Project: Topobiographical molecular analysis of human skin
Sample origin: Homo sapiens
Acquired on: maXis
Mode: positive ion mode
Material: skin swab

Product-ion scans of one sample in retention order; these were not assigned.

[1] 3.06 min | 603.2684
> (417.1651, 6%)
> (416.1646, 17%)
> (415.1630, 100%)
> (263.0790, 27%)
> (245.0681, 36%)
> (227.0574, 31%)
> (209.0474, 14%)

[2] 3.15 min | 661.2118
> (343.0981, 25%)
> (332.1518, 12%)
> (325.0909, 13%)
> (319.1143, 35%)
> (302.1124, 11%)
> (301.1033, 40%)
> (285.0876, 10%)
> (273.1086, 18%)
> (223.1100, 10%)
> (199.0584, 34%)
> (181.0483, 100%)
> (177.0546, 29%)
> (151.0391, 17%)
> (129.1000, 12%)

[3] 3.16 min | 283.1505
> (283.1509, 100%)
> (281.1708, 13%)
> (253.0835, 41%)
> (247.1691, 10%)
> (247.1276, 9%)
> (225.1452, 8%)
> (225.0880, 8%)
> (216.0691, 7%)
> (210.0707, 7%)
> (195.1058, 10%)
> (193.0675, 7%)
> (163.1088, 8%)
> (125.0562, 7%)
> (121.0303, 10%)

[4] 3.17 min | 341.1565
> (341.1547, 41%)
> (339.2123, 24%)
> (339.1749, 19%)
> (339.1172, 10%)
> (325.0875, 12%)
> (283.1562, 9%)
> (267.1583, 10%)
> (199.0635, 9%)
> (181.0492, 17%)
> (164.0779, 12%)
> (163.0741, 100%)
> (115.0582, 10%)
> (106.0361, 9%)
> (105.0324, 53%)

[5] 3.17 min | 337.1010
> (337.1037, 100%)
> (335.2332, 4%)
> (335.1825, 16%)
> (301.1649, 3%)
> (297.0845, 4%)
> (283.1545, 7%)
> (227.0562, 3%)
> (222.1134, 4%)
> (171.0958, 4%)
> (166.0828, 4%)
> (154.9858, 4%)
> (144.1109, 4%)
> (139.0783, 3%)
> (120.0795, 5%)

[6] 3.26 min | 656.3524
> (656.3531, 100%)
> (585.9892, 16%)
> (532.9362, 12%)
> (365.1386, 20%)
> (343.1008, 13%)
> (325.1978, 13%)
> (323.1765, 13%)
> (279.1370, 14%)
> (261.8259, 12%)
> (233.0803, 17%)
> (181.0495, 27%)
> (137.1273, 12%)
> (132.0997, 14%)
> (107.0477, 16%)

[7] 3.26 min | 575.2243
> (573.4810, 5%)
> (450.2651, 5%)
> (370.2759, 6%)
> (367.2197, 8%)
> (367.1454, 11%)
> (366.1384, 21%)
> (365.1343, 100%)
> (337.1927, 5%)
> (337.1027, 6%)
> (329.1619, 6%)
> (256.1611, 5%)
> (233.0758, 6%)
> (193.0928, 5%)
> (121.0652, 5%)

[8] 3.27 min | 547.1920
> (367.0807, 8%)
> (365.1367, 9%)
> (339.1743, 12%)
> (339.1052, 11%)
> (338.1036, 27%)
> (337.1037, 100%)
> (313.0742, 8%)
> (233.0796, 24%)
> (219.0925, 8%)
> (182.0608, 9%)
> (181.0492, 9%)
> (180.0864, 8%)
> (157.0941, 8%)
> (153.0515, 8%)

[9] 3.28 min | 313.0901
> (311.1423, 16%)
> (295.0782, 12%)
> (281.2335, 8%)
> (251.0622, 8%)
> (227.1070, 9%)
> (206.0786, 9%)
> (167.1117, 9%)
> (155.0993, 8%)
> (151.0415, 12%)
> (150.0619, 9%)
> (149.0596, 100%)
> (144.1863, 8%)
> (105.0330, 30%)
> (99.0453, 8%)

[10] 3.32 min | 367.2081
> (367.2081, 23%)
> (365.1943, 9%)
> (365.1356, 100%)
> (309.1646, 11%)
> (291.1484, 4%)
> (251.1227, 20%)
> (195.0968, 4%)
> (167.0704, 6%)

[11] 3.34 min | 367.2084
> (367.2076, 35%)
> (365.1894, 8%)
> (365.1349, 100%)
> (309.1634, 9%)
> (252.1268, 7%)
> (251.1247, 22%)

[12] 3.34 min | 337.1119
> (335.1799, 100%)
> (304.1786, 18%)
> (303.1635, 18%)
> (287.1180, 21%)
> (283.1741, 20%)
> (280.1178, 20%)
> (279.1245, 18%)
> (239.0591, 21%)
> (221.0819, 24%)
> (195.1010, 18%)
> (181.0536, 18%)
> (171.0775, 18%)
> (149.0551, 18%)
> (121.0684, 16%)

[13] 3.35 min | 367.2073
> (367.2089, 35%)
> (365.1970, 13%)
> (365.1352, 100%)
> (309.1636, 9%)
> (251.1246, 9%)
> (249.1037, 4%)
> (243.0998, 6%)

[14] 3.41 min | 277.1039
> (277.1038, 100%)
> (262.1490, 8%)
> (257.2524, 6%)
> (247.1432, 5%)
> (195.1094, 5%)
> (177.0261, 5%)
> (175.1135, 5%)
> (163.0707, 5%)
> (157.0793, 5%)
> (135.1187, 5%)
> (132.0808, 6%)
> (119.0872, 5%)
> (109.0627, 5%)
> (95.0499, 6%)

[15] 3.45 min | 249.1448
> (249.1459, 100%)
> (229.1222, 8%)
> (215.1380, 8%)
> (213.1538, 7%)
> (191.1036, 7%)
> (189.1080, 7%)
> (187.1120, 7%)
> (173.0493, 7%)
> (163.0632, 7%)
> (160.9830, 7%)
> (157.0993, 8%)
> (143.0857, 6%)
> (142.0697, 6%)
> (111.0882, 8%)

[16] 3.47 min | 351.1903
> (349.1989, 72%)
> (335.1662, 50%)
> (315.1886, 48%)
> (307.2203, 60%)
> (293.1251, 48%)
> (277.1511, 52%)
> (275.1622, 48%)
> (229.1401, 46%)
> (221.0845, 82%)
> (194.0916, 56%)
> (181.1316, 100%)
> (181.0537, 48%)
> (151.0363, 46%)
> (139.0392, 80%)

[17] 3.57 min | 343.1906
> (309.1695, 6%)
> (307.1676, 7%)
> (299.0890, 6%)
> (293.1703, 5%)
> (291.1989, 9%)
> (263.1692, 7%)
> (207.0959, 9%)
> (199.0586, 5%)
> (193.1011, 5%)
> (191.1050, 5%)
> (181.0464, 9%)
> (164.0783, 11%)
> (163.0738, 100%)
> (105.0325, 45%)

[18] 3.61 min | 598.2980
> (598.2960, 100%)
> (596.3475, 9%)
> (595.3364, 10%)
> (537.2708, 9%)
> (417.1561, 10%)
> (390.2324, 10%)
> (375.1852, 9%)
> (360.1432, 15%)
> (337.1052, 9%)
> (293.0716, 9%)
> (231.1215, 12%)
> (186.0744, 13%)
> (184.0711, 55%)
> (124.9993, 12%)

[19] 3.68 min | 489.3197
> (489.3181, 100%)
> (471.3111, 45%)
> (454.3114, 19%)
> (453.2972, 45%)
> (441.2960, 45%)
> (435.2882, 14%)
> (423.2877, 15%)
> (413.2702, 13%)
> (396.2569, 25%)
> (395.2562, 27%)
> (309.1152, 13%)
> (183.1300, 18%)
> (157.0991, 16%)
> (139.0736, 14%)

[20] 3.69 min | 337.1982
> (337.1971, 100%)
> (335.1833, 43%)
> (321.2031, 14%)
> (277.1416, 11%)
> (246.1128, 12%)
> (239.1680, 11%)
> (232.1351, 11%)
> (201.0974, 15%)
> (201.0692, 12%)
> (168.9932, 12%)
> (145.9007, 14%)
> (138.0999, 11%)
> (109.0606, 12%)
> (98.9739, 13%)

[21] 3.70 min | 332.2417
> (297.2025, 5%)
> (295.1876, 6%)
> (280.1935, 8%)
> (279.1923, 16%)
> (211.1652, 7%)
> (210.0954, 6%)
> (187.1091, 6%)
> (150.0628, 10%)
> (149.0587, 100%)
> (137.0948, 6%)
> (137.0599, 5%)
> (136.1258, 5%)
> (121.0989, 7%)
> (105.0319, 24%)

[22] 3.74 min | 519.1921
> (519.1907, 100%)
> (385.8459, 9%)
> (357.7888, 9%)
> (357.1573, 9%)
> (337.1106, 10%)
> (308.1371, 9%)
> (305.1743, 9%)
> (247.0821, 10%)
> (240.1853, 9%)
> (205.1207, 8%)
> (190.1316, 8%)
> (168.0820, 8%)
> (147.0436, 8%)
> (96.0468, 9%)

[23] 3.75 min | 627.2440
> (418.1498, 9%)
> (417.1468, 13%)
> (263.0928, 22%)
> (210.0826, 23%)
> (209.0810, 100%)
> (191.0690, 31%)
> (181.0795, 14%)
> (177.0519, 12%)
> (167.0703, 19%)
> (163.0739, 10%)
> (149.0591, 30%)
> (147.0821, 18%)
> (124.0518, 10%)
> (121.0633, 12%)

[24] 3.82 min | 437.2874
> (437.2877, 100%)
> (435.2701, 24%)
> (435.2351, 18%)
> (371.1105, 8%)
> (340.9967, 7%)
> (293.1704, 10%)
> (283.1373, 8%)
> (247.1432, 8%)
> (238.0734, 7%)
> (225.0773, 7%)
> (223.1327, 7%)
> (191.0759, 7%)
> (163.0732, 8%)
> (105.0312, 7%)

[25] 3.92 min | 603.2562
> (387.1415, 13%)
> (367.2148, 8%)
> (366.1380, 31%)
> (365.1333, 100%)
> (309.1116, 9%)
> (281.1968, 7%)
> (261.1082, 23%)
> (197.1271, 6%)
> (191.1418, 7%)
> (189.0941, 11%)
> (185.0993, 6%)
> (151.0801, 7%)
> (145.0590, 6%)
> (143.0879, 6%)

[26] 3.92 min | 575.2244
> (573.2869, 10%)
> (557.3715, 10%)
> (541.3221, 16%)
> (523.3505, 14%)
> (467.8654, 12%)
> (463.1584, 10%)
> (365.1327, 23%)
> (357.1310, 13%)
> (338.1028, 15%)
> (337.1031, 100%)
> (261.1092, 32%)
> (233.0761, 12%)
> (137.0598, 10%)
> (119.0864, 10%)

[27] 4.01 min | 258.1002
> (258.0996, 8%)
> (240.1302, 6%)
> (239.1264, 28%)
> (164.0770, 9%)
> (163.0746, 100%)
> (106.0359, 5%)
> (105.0328, 28%)

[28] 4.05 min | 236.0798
> (236.0795, 24%)
> (163.0744, 100%)
> (117.0903, 14%)
> (105.0333, 33%)

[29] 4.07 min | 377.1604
> (295.0831, 10%)
> (277.0724, 4%)
> (259.1015, 8%)
> (258.0998, 100%)
> (197.0103, 7%)
> (160.9895, 5%)

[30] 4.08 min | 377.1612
> (295.0833, 9%)
> (277.0743, 4%)
> (259.1038, 11%)
> (258.1006, 100%)
> (197.0813, 5%)
> (197.0099, 5%)
> (191.0597, 6%)
> (178.9985, 5%)
> (105.0310, 4%)

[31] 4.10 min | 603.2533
> (367.1364, 8%)
> (366.1385, 20%)
> (365.1346, 100%)
> (262.1138, 12%)
> (261.1079, 30%)

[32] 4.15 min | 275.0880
> (275.0881, 100%)
> (266.1377, 8%)
> (260.1751, 17%)
> (258.1492, 8%)
> (246.0942, 9%)
> (239.0591, 8%)
> (224.0257, 8%)
> (207.1361, 13%)
> (183.0871, 8%)
> (179.9691, 8%)
> (135.1141, 8%)
> (135.0401, 8%)
> (116.9597, 8%)
> (105.0292, 8%)

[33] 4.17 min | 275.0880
> (275.0886, 100%)
> (273.1967, 7%)
> (273.1114, 15%)
> (256.1152, 7%)
> (241.0906, 7%)
> (239.1544, 7%)
> (233.1632, 8%)
> (229.1611, 7%)
> (163.1087, 7%)
> (161.1368, 7%)
> (145.0998, 7%)
> (121.0675, 8%)
> (117.0672, 7%)
> (91.0553, 7%)

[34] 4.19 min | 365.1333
> (365.1357, 100%)
> (363.1898, 3%)
> (335.1334, 3%)
> (334.1659, 3%)
> (311.0900, 3%)
> (297.1873, 3%)
> (251.1317, 3%)
> (244.1084, 3%)
> (212.0319, 3%)
> (197.0188, 3%)
> (181.1178, 3%)
> (149.0588, 3%)
> (145.0136, 3%)
> (108.0436, 3%)

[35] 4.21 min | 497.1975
> (497.1989, 90%)
> (480.3546, 10%)
> (455.3124, 6%)
> (437.1784, 14%)
> (413.1621, 6%)
> (407.1828, 6%)
> (337.1003, 7%)
> (271.0945, 14%)
> (262.1107, 11%)
> (261.1089, 100%)
> (260.0947, 10%)
> (259.0932, 61%)
> (157.1291, 6%)
> (119.0893, 8%)

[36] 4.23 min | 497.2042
> (495.3245, 4%)
> (262.1109, 8%)
> (261.1085, 33%)
> (260.0969, 9%)
> (259.0928, 100%)

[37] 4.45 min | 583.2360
> (583.2339, 100%)
> (581.3580, 17%)
> (580.3484, 10%)
> (567.3170, 11%)
> (523.2097, 9%)
> (460.2556, 10%)
> (366.1313, 11%)
> (227.0415, 9%)
> (170.1066, 8%)
> (165.0954, 9%)
> (155.0977, 10%)
> (154.0789, 9%)
> (133.0859, 9%)
> (122.0812, 14%)

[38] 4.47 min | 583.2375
> (583.2368, 100%)
> (581.3703, 34%)
> (581.2581, 11%)
> (555.9825, 9%)
> (524.3252, 12%)
> (453.1772, 10%)
> (442.2651, 10%)
> (413.1747, 12%)
> (355.1244, 13%)
> (281.1773, 9%)
> (267.1508, 17%)
> (214.0809, 9%)
> (186.1126, 9%)
> (132.1129, 9%)

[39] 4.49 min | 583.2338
> (583.2350, 100%)
> (581.3591, 19%)
> (580.3463, 7%)
> (579.3400, 10%)
> (549.3173, 7%)
> (529.3722, 8%)
> (445.2007, 8%)
> (366.1354, 6%)
> (365.1299, 9%)
> (345.1640, 7%)
> (291.1705, 6%)
> (267.1532, 10%)
> (181.0859, 8%)
> (143.0857, 6%)

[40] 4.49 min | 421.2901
> (421.2910, 100%)
> (419.2788, 54%)
> (419.2426, 16%)
> (385.2568, 12%)
> (362.0969, 11%)
> (329.1805, 12%)
> (251.2044, 8%)
> (231.1792, 8%)
> (177.1083, 9%)
> (162.0721, 11%)
> (149.0540, 9%)
> (147.1162, 8%)
> (131.0881, 8%)
> (109.1043, 9%)

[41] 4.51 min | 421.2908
> (421.2912, 100%)
> (419.2741, 40%)
> (401.2192, 10%)
> (400.2441, 10%)
> (285.1952, 7%)
> (273.1015, 8%)
> (261.1048, 29%)
> (213.1102, 9%)
> (163.0707, 8%)
> (149.0273, 8%)
> (147.1112, 7%)
> (142.1146, 7%)
> (125.0593, 7%)
> (119.0828, 9%)

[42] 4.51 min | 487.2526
> (470.2452, 20%)
> (469.2395, 100%)
> (451.2342, 13%)
> (365.1949, 12%)
> (299.1481, 45%)
> (279.0608, 8%)
> (245.1356, 47%)
> (235.1011, 9%)
> (228.1261, 13%)
> (227.1261, 49%)
> (225.1110, 16%)
> (199.0615, 9%)
> (145.0735, 8%)
> (122.0846, 9%)

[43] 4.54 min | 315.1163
> (277.2087, 13%)
> (276.1391, 9%)
> (264.2088, 8%)
> (263.2043, 15%)
> (161.1317, 7%)
> (151.0753, 11%)
> (150.0620, 19%)
> (149.0584, 100%)
> (149.0175, 8%)
> (138.9892, 8%)
> (137.1283, 8%)
> (107.0477, 10%)
> (105.0341, 46%)
> (93.0697, 7%)

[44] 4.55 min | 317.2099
> (317.2076, 11%)
> (301.2108, 10%)
> (294.0765, 7%)
> (290.0672, 7%)
> (273.1650, 7%)
> (244.1424, 7%)
> (237.1417, 7%)
> (230.1101, 7%)
> (155.1063, 12%)
> (149.0587, 100%)
> (135.0794, 7%)
> (107.0477, 12%)
> (106.0377, 7%)
> (105.0321, 40%)

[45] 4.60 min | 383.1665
> (383.1663, 100%)
> (381.2247, 18%)
> (367.2105, 12%)
> (323.1429, 17%)
> (319.0974, 11%)
> (299.2061, 10%)
> (266.0509, 10%)
> (255.0823, 10%)
> (237.1198, 13%)
> (217.1254, 10%)
> (207.1762, 12%)
> (116.0670, 10%)
> (105.0312, 10%)
> (93.0793, 11%)

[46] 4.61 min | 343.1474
> (327.2209, 9%)
> (326.1680, 5%)
> (318.1108, 6%)
> (291.1908, 9%)
> (289.1740, 12%)
> (265.1955, 6%)
> (261.1092, 5%)
> (240.2315, 30%)
> (165.0774, 8%)
> (164.0778, 15%)
> (163.0744, 100%)
> (148.9836, 6%)
> (106.0364, 9%)
> (105.0331, 50%)

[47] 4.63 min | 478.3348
> (478.3344, 100%)
> (475.3134, 9%)
> (399.2315, 14%)
> (363.2881, 7%)
> (361.2800, 9%)
> (355.1204, 7%)
> (317.2890, 30%)
> (316.2842, 28%)
> (248.1632, 6%)
> (247.1683, 6%)
> (225.1460, 7%)
> (207.1075, 7%)
> (191.1502, 6%)
> (96.0527, 7%)

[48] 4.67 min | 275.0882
> (275.0887, 100%)
> (239.1730, 7%)
> (237.1450, 6%)
> (187.1147, 6%)
> (177.1638, 8%)
> (163.1139, 6%)
> (163.0742, 15%)
> (144.0266, 7%)
> (133.1031, 6%)
> (123.0804, 6%)
> (119.0829, 6%)
> (115.0796, 6%)
> (107.0375, 6%)
> (105.0349, 16%)

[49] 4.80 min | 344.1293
> (344.1301, 38%)
> (311.2117, 7%)
> (310.2526, 4%)
> (309.2051, 6%)
> (273.0627, 8%)
> (251.0800, 8%)
> (217.1109, 4%)
> (167.1119, 5%)
> (164.0762, 15%)
> (163.0739, 100%)
> (155.0695, 5%)
> (145.0147, 8%)
> (105.0335, 35%)

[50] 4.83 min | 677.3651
> (543.3414, 9%)
> (413.9750, 9%)
> (366.1360, 29%)
> (365.1862, 10%)
> (365.1343, 100%)
> (338.1062, 12%)
> (337.2308, 10%)
> (337.1041, 57%)
> (336.2212, 28%)
> (335.2181, 79%)
> (288.2841, 12%)
> (228.1241, 12%)
> (227.1262, 9%)
> (149.0580, 9%)

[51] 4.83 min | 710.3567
> (710.3608, 12%)
> (707.3508, 8%)
> (381.2287, 9%)
> (371.1758, 9%)
> (367.1916, 7%)
> (367.1407, 8%)
> (366.1396, 34%)
> (365.1346, 100%)
> (357.6501, 7%)
> (288.2829, 15%)
> (267.1202, 8%)
> (261.1671, 7%)
> (217.1049, 10%)
> (122.0803, 8%)

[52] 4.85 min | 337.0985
> (337.1032, 100%)
> (335.2933, 6%)
> (335.2161, 22%)
> (335.1837, 7%)
> (334.2867, 4%)
> (319.1969, 5%)
> (318.1630, 3%)
> (316.2751, 3%)
> (307.1646, 4%)
> (303.0737, 3%)
> (293.2149, 3%)
> (191.1420, 3%)
> (186.1098, 3%)
> (147.1173, 3%)

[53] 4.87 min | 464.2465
> (462.2495, 11%)
> (461.2845, 11%)
> (389.2127, 9%)
> (388.2061, 9%)
> (387.2000, 52%)
> (285.1718, 10%)
> (267.1560, 9%)
> (261.1057, 11%)
> (207.1336, 22%)
> (147.1150, 100%)
> (122.0772, 11%)
> (105.0681, 11%)
> (105.0272, 8%)
> (91.0530, 10%)

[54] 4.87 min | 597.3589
> (597.3571, 100%)
> (595.3445, 17%)
> (579.3242, 13%)
> (548.7399, 11%)
> (533.2490, 9%)
> (379.6698, 11%)
> (365.1306, 11%)
> (337.0982, 13%)
> (309.2379, 9%)
> (274.1771, 9%)
> (227.1234, 13%)
> (213.1132, 9%)
> (163.0733, 11%)
> (97.0295, 9%)

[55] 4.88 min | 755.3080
> (755.3091, 100%)
> (515.2231, 9%)
> (455.2030, 8%)
> (430.2600, 9%)
> (356.1741, 9%)
> (315.1863, 11%)
> (253.1548, 13%)
> (193.1038, 10%)
> (175.1084, 11%)
> (173.0972, 10%)
> (169.1045, 8%)
> (153.0697, 9%)
> (129.0657, 10%)
> (105.0702, 11%)

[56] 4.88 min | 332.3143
> (332.3145, 36%)
> (315.2170, 8%)
> (313.2223, 4%)
> (269.1602, 4%)
> (259.2046, 4%)
> (223.0865, 6%)
> (173.1146, 5%)
> (172.9943, 5%)
> (155.1101, 6%)
> (150.0619, 10%)
> (149.0587, 100%)
> (141.9891, 4%)
> (109.1147, 4%)
> (105.0325, 26%)

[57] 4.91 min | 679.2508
> (677.3784, 6%)
> (483.9129, 7%)
> (482.2960, 5%)
> (461.2927, 5%)
> (366.1387, 39%)
> (365.1354, 100%)
> (363.2176, 6%)
> (338.1055, 9%)
> (337.1025, 56%)
> (335.2180, 15%)
> (261.1063, 6%)
> (135.0778, 9%)
> (127.0751, 5%)
> (119.0829, 7%)

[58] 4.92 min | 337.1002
> (337.1031, 100%)
> (335.3341, 2%)
> (335.2184, 11%)
> (335.1809, 4%)
> (316.1145, 3%)
> (304.1687, 2%)
> (303.1623, 4%)
> (299.2237, 3%)
> (248.0195, 2%)
> (244.1429, 3%)
> (163.0734, 3%)
> (155.1098, 2%)
> (146.1052, 2%)
> (117.0696, 3%)

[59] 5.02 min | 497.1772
> (497.1781, 100%)
> (495.2460, 8%)
> (495.2088, 8%)
> (494.3217, 8%)
> (462.2967, 6%)
> (421.2721, 6%)
> (382.2349, 6%)
> (261.1098, 25%)
> (233.1495, 7%)
> (175.0690, 6%)
> (167.1017, 9%)
> (150.0217, 6%)
> (143.0834, 7%)
> (127.0774, 6%)

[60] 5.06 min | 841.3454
> (841.3475, 100%)
> (508.4675, 7%)
> (482.2216, 7%)
> (481.2111, 14%)
> (367.2011, 9%)
> (279.1719, 8%)
> (268.2672, 7%)
> (221.1270, 12%)
> (219.1108, 8%)
> (195.1164, 8%)
> (195.0975, 9%)
> (181.0982, 14%)
> (156.0911, 7%)
> (155.0857, 7%)

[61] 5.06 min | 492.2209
> (489.3185, 15%)
> (489.2886, 11%)
> (342.1011, 18%)
> (341.1007, 68%)
> (309.1288, 10%)
> (265.1045, 26%)
> (262.1071, 13%)
> (194.0879, 21%)
> (193.0848, 72%)
> (150.0639, 11%)
> (149.0584, 100%)
> (149.0226, 16%)
> (117.0905, 70%)
> (105.0327, 70%)

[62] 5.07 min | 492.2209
> (490.3234, 12%)
> (457.2405, 16%)
> (399.1349, 12%)
> (341.0992, 33%)
> (265.1050, 23%)
> (211.1094, 18%)
> (211.0899, 12%)
> (207.0561, 10%)
> (193.0849, 51%)
> (163.0744, 22%)
> (150.0619, 16%)
> (149.0585, 100%)
> (117.0912, 35%)
> (105.0325, 48%)

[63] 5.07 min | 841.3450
> (841.3437, 100%)
> (837.3854, 14%)
> (661.2819, 8%)
> (421.1873, 9%)
> (399.2231, 7%)
> (279.1770, 7%)
> (221.1304, 10%)
> (195.1176, 11%)
> (179.0817, 8%)
> (155.0841, 6%)
> (143.0844, 9%)
> (131.0854, 8%)
> (129.0668, 7%)
> (128.0631, 8%)

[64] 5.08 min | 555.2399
> (555.2384, 100%)
> (553.3071, 10%)
> (553.2155, 6%)
> (523.3626, 6%)
> (521.3673, 5%)
> (495.2119, 10%)
> (437.2561, 4%)
> (367.2498, 4%)
> (261.0966, 6%)
> (234.1559, 6%)
> (227.1652, 8%)
> (227.1289, 6%)
> (173.1295, 6%)
> (131.0849, 9%)

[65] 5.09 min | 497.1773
> (497.1763, 100%)
> (495.2900, 3%)
> (445.2891, 4%)
> (281.1472, 3%)
> (277.1810, 3%)
> (262.1127, 4%)
> (261.1093, 12%)
> (257.1888, 3%)
> (221.1192, 3%)
> (215.1001, 3%)
> (189.1190, 4%)
> (164.0769, 5%)
> (163.1165, 3%)
> (123.0819, 3%)

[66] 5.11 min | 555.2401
> (555.2401, 100%)
> (553.2893, 7%)
> (552.3615, 6%)
> (541.2953, 8%)
> (337.1049, 7%)
> (277.1348, 6%)
> (261.1095, 6%)
> (245.1353, 5%)
> (227.1251, 8%)
> (173.1315, 7%)
> (167.0683, 6%)
> (131.0866, 15%)
> (119.0859, 7%)
> (91.0522, 8%)

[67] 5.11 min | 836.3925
> (836.3855, 100%)
> (759.3342, 57%)
> (699.3269, 60%)
> (579.2657, 54%)
> (279.1753, 53%)
> (221.1331, 74%)
> (206.1055, 60%)
> (205.1261, 59%)
> (173.0912, 60%)
> (161.0961, 60%)
> (131.0838, 57%)
> (130.0769, 67%)
> (129.0675, 63%)
> (105.0695, 61%)

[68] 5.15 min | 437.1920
> (437.1921, 100%)
> (435.2733, 11%)
> (419.2016, 5%)
> (373.2856, 5%)
> (325.1421, 5%)
> (301.1110, 6%)
> (293.2047, 5%)
> (267.1547, 5%)
> (260.1401, 5%)
> (245.0693, 5%)
> (233.0875, 5%)
> (209.1527, 5%)
> (195.1262, 5%)
> (109.1002, 6%)

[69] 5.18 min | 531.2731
> (531.2749, 39%)
> (529.3565, 11%)
> (417.2216, 9%)
> (415.2072, 15%)
> (411.1802, 15%)
> (397.1960, 12%)
> (351.2534, 9%)
> (265.1330, 9%)
> (263.1257, 39%)
> (245.0693, 12%)
> (135.0781, 14%)
> (133.0653, 23%)
> (120.0870, 23%)
> (119.0853, 100%)

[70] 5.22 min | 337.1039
> (337.1027, 100%)
> (335.2163, 64%)
> (335.1766, 4%)
> (305.1782, 3%)
> (304.2342, 3%)
> (290.1385, 3%)
> (282.1079, 3%)
> (262.1350, 3%)
> (239.1452, 3%)
> (237.2214, 3%)
> (195.1046, 3%)
> (166.0521, 3%)

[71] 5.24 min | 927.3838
> (927.3864, 100%)
> (924.0132, 7%)
> (923.0117, 14%)
> (748.3380, 7%)
> (747.3271, 8%)
> (627.2713, 10%)
> (567.2566, 12%)
> (305.1876, 15%)
> (219.1111, 8%)
> (195.1177, 7%)
> (155.0854, 8%)
> (143.0855, 7%)
> (131.0859, 7%)
> (91.0549, 7%)

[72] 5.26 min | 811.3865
> (795.4470, 5%)
> (580.8082, 5%)
> (557.3235, 5%)
> (520.1085, 5%)
> (419.2405, 5%)
> (419.1926, 10%)
> (418.1918, 20%)
> (417.1862, 100%)
> (415.2743, 5%)
> (344.9585, 6%)
> (271.1672, 9%)
> (201.1240, 5%)
> (177.0879, 7%)
> (141.0831, 4%)

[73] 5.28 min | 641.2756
> (641.2777, 100%)
> (500.2520, 6%)
> (337.1029, 5%)
> (327.1617, 5%)
> (320.1886, 4%)
> (260.1679, 5%)
> (259.1692, 4%)
> (199.1489, 8%)
> (172.1167, 5%)
> (170.1090, 5%)
> (129.0672, 7%)
> (119.0889, 6%)
> (115.0561, 7%)
> (105.0687, 5%)

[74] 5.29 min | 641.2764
> (641.2755, 100%)
> (639.3462, 16%)
> (638.3236, 8%)
> (637.3177, 10%)
> (351.1766, 8%)
> (295.2193, 8%)
> (259.1661, 9%)
> (199.1489, 8%)
> (171.1026, 12%)
> (143.0842, 14%)
> (131.0859, 11%)
> (129.0717, 11%)
> (117.0716, 10%)
> (107.0839, 9%)

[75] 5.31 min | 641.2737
> (641.2762, 100%)
> (639.3475, 6%)
> (638.3361, 7%)
> (624.3978, 5%)
> (622.3483, 4%)
> (407.2461, 8%)
> (366.1377, 5%)
> (331.1879, 7%)
> (319.1986, 5%)
> (282.2790, 5%)
> (272.1135, 4%)
> (147.1171, 5%)
> (143.0801, 5%)
> (129.0688, 8%)

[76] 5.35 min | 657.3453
> (607.3546, 12%)
> (470.2336, 15%)
> (469.2403, 16%)
> (415.2225, 13%)
> (347.1752, 17%)
> (345.1997, 15%)
> (344.1797, 12%)
> (340.1133, 66%)
> (339.1077, 85%)
> (338.1065, 100%)
> (337.1041, 62%)
> (227.1263, 21%)
> (149.0564, 16%)
> (125.0948, 15%)

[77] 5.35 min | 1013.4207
> (1013.4198, 100%)
> (1009.4595, 13%)
> (773.3366, 12%)
> (713.2957, 18%)
> (654.2864, 13%)
> (653.2913, 14%)
> (473.2239, 12%)
> (391.2248, 19%)
> (245.1251, 12%)
> (243.1122, 12%)
> (219.1138, 23%)
> (209.1277, 13%)
> (161.0964, 16%)
> (131.0819, 13%)

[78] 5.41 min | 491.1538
> (476.1070, 4%)
> (475.1036, 17%)
> (389.0922, 6%)
> (371.0782, 9%)
> (335.0963, 10%)
> (334.0951, 100%)
> (149.0583, 19%)
> (105.0329, 11%)

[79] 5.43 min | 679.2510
> (366.1380, 23%)
> (365.1349, 100%)
> (339.1050, 4%)
> (338.1061, 12%)
> (337.1032, 67%)

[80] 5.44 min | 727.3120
> (727.3152, 100%)
> (725.3984, 6%)
> (725.3456, 9%)
> (411.2383, 21%)
> (367.1856, 7%)
> (337.1071, 9%)
> (169.0990, 9%)
> (155.0847, 6%)
> (144.0863, 6%)
> (143.0857, 7%)
> (131.0857, 11%)
> (128.0609, 7%)
> (109.0649, 9%)
> (95.0844, 12%)

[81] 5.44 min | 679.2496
> (367.1440, 4%)
> (366.1403, 32%)
> (365.1351, 100%)
> (361.2293, 4%)
> (338.1073, 14%)
> (337.1028, 52%)

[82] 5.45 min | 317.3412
> (263.2332, 5%)
> (150.0625, 11%)
> (149.0592, 100%)
> (105.0332, 26%)

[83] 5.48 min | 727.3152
> (727.3114, 100%)
> (725.4783, 15%)
> (694.6699, 13%)
> (667.2933, 14%)
> (536.2692, 11%)
> (465.7780, 11%)
> (394.2053, 10%)
> (377.2676, 12%)
> (337.0965, 14%)
> (226.1629, 14%)
> (171.1162, 10%)
> (163.1519, 10%)
> (133.1007, 12%)
> (115.0560, 11%)

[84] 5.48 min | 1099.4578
> (1099.4508, 100%)
> (1039.4432, 12%)
> (920.4149, 12%)
> (919.3835, 15%)
> (860.3879, 12%)
> (799.3417, 16%)
> (740.3295, 19%)
> (739.3258, 20%)
> (679.3075, 20%)
> (559.2641, 12%)
> (357.2132, 12%)
> (299.1800, 13%)
> (179.0821, 13%)
> (155.0854, 12%)

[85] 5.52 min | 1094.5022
> (1094.5012, 100%)
> (1018.4634, 22%)
> (958.4470, 25%)
> (957.4445, 19%)
> (619.2905, 25%)
> (417.2430, 21%)
> (373.1934, 18%)
> (357.2204, 23%)
> (244.1272, 19%)
> (233.1283, 23%)
> (205.1023, 18%)
> (203.0825, 23%)
> (169.0973, 27%)
> (131.0857, 19%)

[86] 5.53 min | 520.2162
> (503.1959, 9%)
> (501.1687, 7%)
> (471.3344, 7%)
> (405.2798, 7%)
> (370.1732, 7%)
> (337.1262, 13%)
> (294.1046, 16%)
> (293.2115, 7%)
> (293.1003, 45%)
> (193.0845, 19%)
> (184.0717, 10%)
> (150.0603, 9%)
> (149.0583, 100%)
> (105.0337, 43%)

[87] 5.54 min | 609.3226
> (609.3241, 100%)
> (607.3887, 8%)
> (606.3704, 9%)
> (338.1115, 6%)
> (337.0986, 11%)
> (299.1587, 6%)
> (297.1259, 7%)
> (280.1181, 6%)
> (267.1613, 7%)
> (233.0906, 7%)
> (231.9416, 7%)
> (209.1469, 6%)
> (123.1150, 6%)
> (117.0695, 7%)

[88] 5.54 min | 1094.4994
> (1094.4940, 100%)
> (1017.4577, 30%)
> (859.3622, 19%)
> (739.3343, 29%)
> (358.2220, 28%)
> (279.1684, 19%)
> (273.1492, 18%)
> (271.1512, 19%)
> (261.1608, 23%)
> (245.1418, 17%)
> (233.1301, 18%)
> (181.1004, 22%)
> (143.0683, 20%)
> (107.0467, 19%)

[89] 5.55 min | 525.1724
> (525.1727, 100%)
> (523.3582, 8%)
> (523.3245, 5%)
> (523.2773, 6%)
> (507.3619, 6%)
> (505.3489, 5%)
> (489.3573, 5%)
> (487.3521, 8%)
> (471.3490, 5%)
> (364.2110, 5%)
> (329.2418, 7%)
> (227.1643, 8%)
> (184.0718, 7%)
> (143.1058, 6%)

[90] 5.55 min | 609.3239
> (609.3209, 100%)
> (607.3418, 13%)
> (451.7097, 7%)
> (401.2464, 6%)
> (365.1353, 6%)
> (349.1922, 7%)
> (337.1061, 8%)
> (306.1794, 7%)
> (295.1484, 9%)
> (267.1561, 8%)
> (261.1062, 10%)
> (173.0911, 9%)
> (155.1468, 6%)
> (95.0868, 8%)

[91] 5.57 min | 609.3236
> (609.3224, 100%)
> (607.3423, 15%)
> (606.3967, 15%)
> (571.3915, 9%)
> (522.4145, 9%)
> (374.2041, 9%)
> (337.1076, 10%)
> (319.2573, 8%)
> (275.1226, 12%)
> (267.1553, 9%)
> (265.1437, 8%)
> (191.0183, 8%)
> (159.0013, 8%)
> (133.1004, 9%)
